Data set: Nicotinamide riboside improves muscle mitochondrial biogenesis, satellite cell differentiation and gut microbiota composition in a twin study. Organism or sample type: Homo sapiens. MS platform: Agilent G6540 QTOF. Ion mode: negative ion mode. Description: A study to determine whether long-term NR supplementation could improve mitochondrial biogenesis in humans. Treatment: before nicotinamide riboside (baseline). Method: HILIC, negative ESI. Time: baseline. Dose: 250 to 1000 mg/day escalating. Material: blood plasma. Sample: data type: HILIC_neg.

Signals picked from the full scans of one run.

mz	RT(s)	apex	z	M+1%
583.003	408	8.3e2	-	-
596.999	408	8.1e2	-	-
650.999	409	9.2e2	-	-
492.996	409	8.3e2	-	-
519.002	409	8.2e2	-	-
462.994	409	7.9e2	-	-
450.993	410	1.0e3	-	-
434.992	411	1.0e3	-	-
488.992	411	1.0e3	-	-
502.996	411	9.8e2	-	-
416.994	411	8.9e2	-	-
520.995	411	8.2e2	-	-
601.001	411	8.1e2	-	-
482.997	411	8.7e2	-	-
720.994	411	8.0e2	-	-
352.993	412	9.9e2	-	-
228.993	412	8.6e2	-	-
448.999	412	8.1e2	-	-
440.996	413	1.0e3	-	-
366.993	413	9.5e2	-	-
710.999	413	8.4e2	-	-
226.995	413	9.6e2	-	-
578.999	413	8.7e2	-	-
602.996	413	8.5e2	-	-
552.995	414	9.6e2	-	-
324.993	414	9.2e2	-	-
486.998	414	8.2e2	-	-
438.999	415	1.1e3	-	-
470.992	415	9.0e2	-	-
711.013	415	8.0e2	-	-
718.999	415	7.9e2	-	-
244.990	416	9.6e2	-	-
384.996	416	8.6e2	-	-
622.995	416	8.0e2	-	-
318.986	416	1.1e3	-	-
536.999	416	1.1e3	-	-
300.994	416	9.5e2	-	-
428.998	416	9.5e2	-	-
331.113	416	9.3e2	-	-
585.000	416	8.9e2	-	-
678.998	416	8.5e2	-	-
379.000	416	7.9e2	-	-
222.050	417	8.5e2	-	-
358.998	417	1.1e3	-	-
314.990	417	1.0e3	-	-
651.002	417	8.2e2	-	-
452.996	417	7.9e2	-	-
254.990	417	7.9e2	-	-
294.986	418	1.2e3	-	-
374.989	418	1.2e3	-	-
615.003	418	9.6e2	-	-
771.003	418	8.0e2	-	-
380.993	418	8.0e2	-	-
562.996	419	8.4e2	-	-
446.993	419	7.9e2	-	-
400.996	419	1.1e3	-	-
336.995	419	9.2e2	-	-
512.996	419	8.6e2	-	-
520.992	419	8.1e2	-	-
665.004	419	8.0e2	-	-
460.997	420	8.0e2	-	-
515.001	420	1.0e3	-	-
468.990	420	8.1e2	-	-
432.994	421	1.1e3	-	-
376.993	421	9.7e2	-	-
296.998	421	8.6e2	-	-
334.994	421	8.4e2	-	-
669.004	421	8.1e2	-	-
168.077	422	1.1e3	-	-
518.995	422	8.6e2	-	-
456.996	422	9.9e2	-	-
458.993	422	9.2e2	-	-
522.994	422	9.1e2	-	-
412.993	422	8.3e2	-	-
418.999	422	7.9e2	-	-
356.992	423	9.0e2	-	-
520.999	423	9.0e2	-	-
544.994	423	8.4e2	-	-
500.994	424	8.1e2	-	-
581.004	424	1.0e3	-	-
322.992	424	8.2e2	-	-
381.000	424	8.1e2	-	-
638.998	424	7.9e2	-	-
378.996	425	8.8e2	-	-
498.998	425	8.5e2	-	-
781.005	425	8.2e2	-	-
244.987	425	1.2e3	-	-
384.993	426	8.9e2	-	-
468.993	426	8.9e2	-	-
268.987	427	1.1e3	-	-
376.988	427	1.0e3	-	-
306.999	427	9.6e2	-	-
493.001	427	1.0e3	-	-
406.996	427	1.0e3	-	-
360.991	427	8.3e2	-	-
486.996	428	8.2e2	-	-
431.000	428	7.9e2	-	-
350.993	428	1.1e3	-	-
637.002	428	1.0e3	-	-
356.999	428	9.6e2	-	-
693.004	428	8.0e2	-	-
338.995	429	9.6e2	-	-
562.997	429	8.8e2	-	-
673.001	429	8.1e2	-	-
630.998	429	8.0e2	-	-
490.994	430	1.1e3	-	-
681.007	430	9.0e2	-	-
388.994	430	8.3e2	-	-
552.998	430	8.0e2	-	-
250.995	430	8.0e2	-	-
370.999	431	8.0e2	-	-
548.996	431	8.6e2	-	-
368.994	432	9.9e2	-	-
538.997	432	7.9e2	-	-
505.000	433	1.0e3	-	-
318.986	433	9.6e2	-	-
727.003	434	8.2e2	-	-
458.992	435	1.0e3	-	-
296.996	435	8.5e2	-	-
532.998	435	8.2e2	-	-
474.995	435	1.1e3	-	-
452.990	435	9.5e2	-	-
368.988	435	8.9e2	-	-
455.003	435	8.3e2	-	-
434.991	435	8.2e2	-	-
597.000	435	8.2e2	-	-
412.997	435	7.9e2	-	-
364.990	436	1.0e3	-	-
428.996	436	8.6e2	-	-
763.005	436	7.9e2	-	-
480.997	437	1.2e3	-	-
484.993	437	1.0e3	-	-
450.997	437	8.4e2	-	-
585.003	438	8.3e2	-	-
420.998	438	8.1e2	-	-
567.004	438	7.9e2	-	-
388.998	439	9.2e2	-	-
346.999	439	7.9e2	-	-
341.001	440	9.9e2	-	-
552.999	440	8.1e2	-	-
404.992	440	8.1e2	-	-
730.999	440	8.0e2	-	-
558.995	440	8.0e2	-	-
707.003	441	9.6e2	-	-
338.990	441	8.9e2	-	-
374.990	441	1.2e3	-	-
697.000	441	9.0e2	-	-
599.000	441	7.9e2	-	-
500.996	442	9.5e2	-	-
342.987	442	9.2e2	-	-
318.987	442	9.0e2	-	-
637.001	442	8.6e2	-	-
396.993	442	7.9e2	-	-
468.995	442	1.1e3	-	-
308.998	442	1.0e3	-	-
268.989	442	8.2e2	-	-
649.004	442	7.9e2	-	-
276.993	443	1.1e3	-	-
634.999	443	8.2e2	-	-
505.002	444	1.1e3	-	-
306.997	444	9.4e2	-	-
516.999	444	9.0e2	-	-
453.000	444	8.8e2	-	-
244.988	444	8.5e2	-	-
422.998	445	9.6e2	-	-
506.995	445	8.0e2	-	-
344.986	446	9.5e2	-	-
473.000	446	9.4e2	-	-
400.999	446	8.7e2	-	-
338.994	446	8.5e2	-	-
262.993	446	8.1e2	-	-
606.997	447	8.7e2	-	-
341.001	447	9.7e2	-	-
570.998	447	9.6e2	-	-
424.988	447	9.3e2	-	-
92.007	447	8.1e2	-	-
434.996	448	8.0e2	-	-
382.994	449	9.2e2	-	-
394.990	449	8.5e2	-	-
601.007	449	8.3e2	-	-
426.992	449	7.9e2	-	-
430.994	449	8.1e2	-	-
468.991	449	8.0e2	-	-
522.990	450	1.1e3	-	-
556.995	450	9.4e2	-	-
228.992	450	9.1e2	-	-
522.998	450	8.3e2	-	-
324.992	451	9.9e2	-	-
402.986	451	9.7e2	-	-
631.004	451	9.5e2	-	-
546.998	451	8.0e2	-	-
352.993	452	9.8e2	-	-
456.999	452	9.2e2	-	-
520.995	452	8.0e2	-	-
160.842	452	1.0e3	-	-
454.996	452	8.9e2	-	-
501.000	452	8.4e2	-	-
244.987	453	1.0e3	-	-
246.959	453	9.5e2	-	-
272.958	453	7.9e2	-	-
504.996	454	1.2e3	-	-
358.997	455	1.1e3	-	-
162.840	456	1.1e3	-	-
322.995	456	9.3e2	-	-
194.991	456	9.1e2	-	-
418.993	456	8.3e2	-	-
402.999	457	8.4e2	-	-
498.997	457	1.1e3	-	-
294.984	457	1.1e3	-	-
259.001	458	8.9e2	-	-
318.988	458	8.3e2	-	-
482.997	458	8.0e2	-	-
516.995	460	8.0e2	-	-
406.994	460	8.9e2	-	-
566.997	460	8.7e2	-	-
314.991	461	1.0e3	-	-
550.993	461	8.5e2	-	-
420.995	461	8.4e2	-	-
226.994	461	8.0e2	-	-
540.993	462	9.4e2	-	-
456.998	463	1.0e3	-	-
218.989	463	1.1e3	-	-
400.994	463	9.9e2	-	-
560.998	463	8.2e2	-	-
534.993	463	8.0e2	-	-
350.993	464	1.1e3	-	-
341.001	464	8.7e2	-	-
344.989	464	9.2e2	-	-
324.995	464	9.1e2	-	-
611.004	465	8.1e2	-	-
567.007	466	8.4e2	-	-
452.996	466	8.2e2	-	-
420.997	466	8.1e2	-	-
547.004	466	8.0e2	-	-
384.995	466	8.9e2	-	-
366.992	466	8.4e2	-	-
338.992	467	1.1e3	-	-
300.993	467	8.9e2	-	-
502.996	468	8.3e2	-	-
586.996	468	8.1e2	-	-
356.997	468	1.1e3	-	-
244.987	468	1.0e3	-	-
468.995	468	8.7e2	-	-
490.999	468	8.3e2	-	-
392.987	469	8.3e2	-	-
292.987	469	7.9e2	-	-
432.995	469	9.0e2	-	-
296.996	469	8.5e2	-	-
563.000	469	8.0e2	-	-
194.989	470	1.2e3	-	-
402.997	470	8.7e2	-	-
284.995	470	8.5e2	-	-
422.995	471	9.9e2	-	-
577.000	471	8.2e2	-	-
400.996	471	8.0e2	-	-
440.996	472	9.8e2	-	-
537.000	472	8.8e2	-	-
230.988	472	8.2e2	-	-
367.000	472	8.1e2	-	-
552.999	472	8.0e2	-	-
472.998	472	1.0e3	-	-
324.994	472	8.0e2	-	-
256.986	473	9.8e2	-	-
455.001	473	8.7e2	-	-
318.988	474	8.2e2	-	-
893.001	474	7.9e2	-	-
434.991	474	1.2e3	-	-
394.988	474	7.9e2	-	-
376.989	475	1.1e3	-	-
458.991	475	1.0e3	-	-
424.984	475	8.5e2	-	-
386.989	475	8.4e2	-	-
278.992	475	8.2e2	-	-
637.002	476	1.2e3	-	-
452.995	477	9.1e2	-	-
548.996	477	8.7e2	-	-
418.993	477	8.2e2	-	-
420.993	477	8.0e2	-	-
617.000	477	9.7e2	-	-
403.002	477	8.5e2	-	-
745.003	477	8.0e2	-	-
588.991	478	8.8e2	-	-
338.995	478	8.6e2	-	-
483.000	478	8.5e2	-	-
498.996	478	8.2e2	-	-
358.994	479	1.2e3	-	-
490.991	479	1.1e3	-	-
341.002	479	8.6e2	-	-
544.997	479	8.3e2	-	-
450.997	480	9.8e2	-	-
514.994	480	8.5e2	-	-
366.993	480	8.5e2	-	-
526.997	480	8.1e2	-	-
448.998	480	8.1e2	-	-
410.992	480	8.0e2	-	-
554.995	480	8.5e2	-	-
466.997	481	9.1e2	-	-
560.993	481	8.1e2	-	-
609.001	481	8.0e2	-	-
370.997	482	9.0e2	-	-
480.990	482	8.9e2	-	-
368.991	482	8.2e2	-	-
374.990	483	1.0e3	-	-
667.001	483	9.3e2	-	-
336.991	483	9.0e2	-	-
551.003	483	8.3e2	-	-
422.997	483	9.3e2	-	-
522.995	483	9.2e2	-	-
307.000	484	1.2e3	-	-
392.986	484	8.3e2	-	-
244.985	485	8.8e2	-	-
538.832	487	1.1e3	-	-
372.902	487	9.0e2	-	-
332.997	488	8.4e2	-	-
482.993	489	9.9e2	-	-
119.036	490	9.6e2	-	-
307.002	490	8.3e2	-	-
338.994	490	8.1e2	-	-
440.992	491	9.4e2	-	-
376.989	493	1.0e3	-	-
466.995	493	8.2e2	-	-
408.996	494	1.0e3	-	-
450.994	494	8.2e2	-	-
391.000	495	9.4e2	-	-
318.983	495	8.6e2	-	-
368.996	495	7.9e2	-	-
490.991	496	8.1e2	-	-
348.995	496	7.9e2	-	-
400.987	497	8.7e2	-	-
420.999	497	8.3e2	-	-
487.000	498	7.9e2	-	-
228.990	499	9.8e2	-	-
160.842	499	9.3e2	-	-
458.995	499	8.4e2	-	-
292.985	499	8.2e2	-	-
326.990	499	1.1e3	-	-
218.987	499	9.2e2	-	-
350.991	501	8.8e2	-	-
478.992	501	9.0e2	-	-
374.987	501	8.9e2	-	-
438.996	502	9.5e2	-	-
388.992	502	9.2e2	-	-
522.996	502	9.0e2	-	-
368.988	502	8.9e2	-	-
440.992	502	9.6e2	-	-
769.001	502	7.9e2	-	-
406.991	503	9.0e2	-	-
510.994	503	8.3e2	-	-
296.996	503	8.3e2	-	-
382.997	503	8.2e2	-	-
356.996	504	8.6e2	-	-
505.004	504	8.4e2	-	-
268.987	505	1.0e3	-	-
596.993	506	8.7e2	-	-
350.991	506	7.9e2	-	-
318.986	507	8.1e2	-	-
420.995	508	8.5e2	-	-
314.991	508	9.4e2	-	-
356.989	508	8.8e2	-	-
390.995	509	8.1e2	-	-
484.992	509	8.0e2	-	-
376.992	511	8.6e2	-	-
514.997	512	8.4e2	-	-
480.997	512	9.8e2	-	-
536.999	512	8.2e2	-	-
290.988	512	8.1e2	-	-
284.997	513	8.9e2	-	-
400.993	513	8.1e2	-	-
434.998	514	8.2e2	-	-
454.998	514	8.0e2	-	-
570.996	515	8.0e2	-	-
651.002	515	8.7e2	-	-
412.995	516	8.8e2	-	-
615.009	516	7.9e2	-	-
636.996	517	8.1e2	-	-
346.994	518	9.0e2	-	-
338.996	518	8.5e2	-	-
388.992	518	1.2e3	-	-
672.998	518	8.8e2	-	-
510.996	518	8.3e2	-	-
572.995	518	8.2e2	-	-
622.993	519	8.1e2	-	-
502.996	519	9.8e2	-	-
401.000	521	9.2e2	-	-
631.008	521	8.4e2	-	-
585.006	521	8.0e2	-	-
244.985	521	8.0e2	-	-
392.986	521	8.0e2	-	-
318.987	521	9.4e2	-	-
616.999	521	9.3e2	-	-
326.992	522	9.7e2	-	-
440.998	522	9.2e2	-	-
466.993	522	8.8e2	-	-
314.987	522	8.6e2	-	-
350.993	522	8.3e2	-	-
408.994	523	1.2e3	-	-
682.992	523	8.0e2	-	-
498.995	523	9.2e2	-	-
300.992	523	8.3e2	-	-
308.998	524	9.7e2	-	-
